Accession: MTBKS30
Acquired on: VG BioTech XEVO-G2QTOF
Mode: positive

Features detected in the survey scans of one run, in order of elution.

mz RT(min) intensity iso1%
476.129 1.87 3.3e2 -
212.089 1.87 2.3e2 -
111.008 1.87 1.2e2 -
201.955 1.87 1.6e2 -
167.066 1.87 1.4e2 -
152.060 1.90 2.4e2 -
154.053 1.90 1.8e2 -
114.053 1.90 1.4e2 -
141.956 1.91 3.7e2 -
186.958 1.91 2.9e2 -
269.146 1.91 1.5e2 -
128.947 1.91 2.6e2 -
110.022 1.91 1.7e2 -
143.036 1.91 1.3e2 -
182.984 1.92 1.8e2 -
260.108 1.92 1.1e2 -
152.055 1.92 1.7e2 -
169.981 1.92 1.4e2 -
140.105 1.92 1.2e2 -
147.032 1.93 1.4e2 -
291.946 1.93 1.1e2 -
150.058 1.93 1.1e2 -
128.953 1.93 2.6e2 -
139.006 1.93 1.9e2 -
181.046 1.93 1.5e2 -
346.122 1.94 1.2e2 -
114.059 1.94 1.1e2 -
128.950 1.94 3.1e2 -
259.075 1.94 2.1e2 -
289.049 1.94 1.2e2 -
198.077 1.94 1.1e2 -
237.084 1.95 2.5e2 -
308.122 1.95 1.5e2 -
169.977 1.96 2.5e2 -
151.035 1.96 2.1e2 -
230.988 1.96 1.4e2 -
204.986 1.96 1.3e2 -
171.030 1.96 1.3e2 -
244.157 1.96 1.1e2 -
166.085 1.96 3.5e2 -
237.086 1.97 3.3e2 -
306.037 1.97 1.6e2 -
474.111 1.97 1.2e2 -
202.947 1.97 2.7e2 -
346.109 1.97 2.3e2 -
116.051 1.97 1.7e2 -
146.060 1.97 1.6e2 -
346.125 1.97 1.5e2 -
184.984 1.98 1.4e2 -
253.129 1.98 1.2e2 -
202.172 1.98 1.4e2 -
97.028 1.98 1.3e2 -
182.988 1.98 1.6e2 -
147.028 1.98 1.4e2 -
415.099 1.98 1.1e2 -
86.097 1.99 1.2e2 -
121.068 1.99 1.1e2 -
326.143 1.99 3.4e2 -
422.107 1.99 1.2e2 -
137.057 1.99 1.1e2 -
138.091 1.99 3.0e2 -
241.158 1.99 1.9e2 -
150.053 1.99 1.5e2 -
96.961 1.99 1.3e2 -
197.082 2.00 3.7e2 -
111.006 2.00 1.7e2 -
259.077 2.00 3.7e2 -
123.045 2.00 1.9e2 -
369.056 2.00 1.5e2 -
209.092 2.00 1.4e2 -
355.103 2.01 1.4e2 -
182.982 2.01 1.4e2 -
151.038 2.01 1.5e2 -
157.999 2.01 1.3e2 -
318.044 2.06 3.1e2 -
171.992 2.06 2.4e2 -
304.088 2.06 1.9e2 -
163.057 2.06 1.6e2 -
358.205 2.06 1.1e2 -
229.109 2.06 3.0e2 -
153.039 2.06 2.6e2 -
477.135 2.06 2.2e2 -
287.109 2.06 2.1e2 -
319.051 2.06 2.1e2 -
291.084 2.06 2.1e2 -
335.122 2.06 1.1e2 -
582.167 2.07 2.0e2 -
85.030 2.07 1.7e2 -
147.932 2.07 1.3e2 -
145.049 2.07 2.9e2 -
114.052 2.07 2.1e2 -
474.100 2.07 1.5e2 -
154.991 2.07 1.3e2 -
319.047 2.08 2.5e2 -
127.037 2.08 2.5e2 -
305.083 2.08 1.3e2 -
253.132 2.08 1.2e2 -
308.095 2.08 1.7e2 -
233.981 2.08 2.7e2 -
282.152 2.08 1.6e2 -
